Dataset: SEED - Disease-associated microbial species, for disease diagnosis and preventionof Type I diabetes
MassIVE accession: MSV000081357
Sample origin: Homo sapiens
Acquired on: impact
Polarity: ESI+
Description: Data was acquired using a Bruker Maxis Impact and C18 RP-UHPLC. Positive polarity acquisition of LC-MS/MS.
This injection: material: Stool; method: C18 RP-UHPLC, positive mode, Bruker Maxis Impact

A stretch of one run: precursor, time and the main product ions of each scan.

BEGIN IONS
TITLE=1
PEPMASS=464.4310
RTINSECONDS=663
90.9764 2
158.9649 3
191.0673 2
226.9515 3
261.1224 2
337.1046 2
461.2910 2
462.4133 9
464.4294 100
END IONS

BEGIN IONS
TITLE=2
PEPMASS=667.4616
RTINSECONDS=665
226.9538 3
648.1151 100
648.3524 2
648.4496 86
648.7857 54
649.1200 17
649.4504 6
649.7861 2
664.4747 11
665.4751 3
665.5378 5
665.5721 6
667.4634 91
END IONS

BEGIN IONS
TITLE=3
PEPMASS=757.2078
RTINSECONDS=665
117.0908 20
157.1062 20
175.1342 26
313.2039 29
331.2106 19
342.2249 21
351.2300 24
380.2495 40
389.2555 42
409.2738 83
429.2858 24
438.2923 82
438.7937 33
439.2966 19
447.2991 40
467.3124 100
467.8142 47
496.3354 77
496.8359 42
525.3549 54
525.8559 38
554.3826 42
554.8829 28
583.4011 29
612.4191 27
621.4260 18
648.4431 29
737.5057 30
END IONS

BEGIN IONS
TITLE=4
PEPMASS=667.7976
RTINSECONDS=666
648.1153 63
648.3376 1
648.4485 61
648.7844 33
649.1190 15
649.4586 4
664.4781 3
665.4763 3
665.5714 4
665.9641 1
666.2057 2
667.7979 100
END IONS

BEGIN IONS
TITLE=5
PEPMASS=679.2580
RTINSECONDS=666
337.1069 50
338.1097 11
365.1389 100
366.1424 22
367.1447 4
648.1111 3
648.4487 7
648.7841 4
676.5624 3
677.4927 3
677.5173 3
END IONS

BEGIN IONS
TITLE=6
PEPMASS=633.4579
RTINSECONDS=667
87.0451 6
90.9778 18
157.1246 10
158.9653 36
175.1333 6
209.0764 9
226.9522 100
294.9367 6
319.1923 18
320.1928 11
389.2543 8
447.3040 8
505.3343 10
562.5178 9
621.4221 10
629.9426 9
630.4094 6
630.4629 29
630.5322 15
631.4949 49
END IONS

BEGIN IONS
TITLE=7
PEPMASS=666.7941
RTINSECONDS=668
226.9559 6
409.2735 5
438.2946 4
447.2949 6
496.3398 4
505.3407 6
563.3810 3
648.1155 99
648.3839 6
648.4496 91
648.7828 50
649.1169 15
649.4485 5
663.4741 27
663.5947 4
664.4716 19
666.7909 100
END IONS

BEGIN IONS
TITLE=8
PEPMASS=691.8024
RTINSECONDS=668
216.9242 2
226.9544 7
287.1504 4
648.1135 24
648.4543 17
648.7859 23
649.1111 5
661.4539 3
666.7977 10
667.1300 8
667.4627 98
667.7966 100
668.1302 59
668.4643 22
668.7990 7
688.5306 4
688.5617 5
689.4616 9
689.5416 8
689.6905 3
689.9592 6
690.2155 2
691.8040 56
END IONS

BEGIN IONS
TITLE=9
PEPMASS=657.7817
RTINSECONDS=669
175.1347 4
186.1263 4
317.1744 76
318.1768 11
331.2118 5
351.2305 4
371.2442 6
380.2488 15
380.7495 4
389.2542 10
409.2746 15
409.7682 7
438.2908 19
438.7952 5
447.2982 16
467.3184 14
467.8142 4
496.3354 11
496.8376 5
505.3434 7
525.3495 7
554.3777 6
583.3989 4
621.4235 4
642.1237 5
654.5308 26
655.5333 26
657.7836 100
END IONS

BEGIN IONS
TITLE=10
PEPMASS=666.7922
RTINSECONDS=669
117.0911 4
389.2522 6
409.2709 6
438.2902 6
447.2992 7
467.3121 6
563.3776 6
621.4249 7
648.1144 66
648.4490 64
648.7862 32
649.1193 13
663.4713 37
663.5659 4
664.4738 20
666.7906 100
END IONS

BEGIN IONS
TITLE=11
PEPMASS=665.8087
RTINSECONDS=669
117.0921 9
351.2260 8
371.2440 10
389.2561 17
409.2672 15
438.2943 15
447.2995 10
467.3175 11
563.3813 13
621.4180 9
648.1149 72
648.4467 55
648.7835 12
662.4982 8
662.5469 10
662.5881 11
663.4720 100
663.6008 9
END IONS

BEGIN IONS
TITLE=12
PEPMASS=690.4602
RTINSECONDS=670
215.1251 2
226.9506 6
265.9643 2
337.1101 3
648.1148 12
648.4523 17
648.7802 7
649.1157 3
666.7247 2
666.7913 12
667.1221 11
667.4611 100
667.7974 96
667.8920 3
667.9798 2
668.1343 70
668.3128 2
668.4656 37
668.8008 14
669.1343 3
669.4639 3
686.8074 4
686.8916 2
687.1392 3
687.5364 14
688.0681 2
688.4691 3
688.5601 12
END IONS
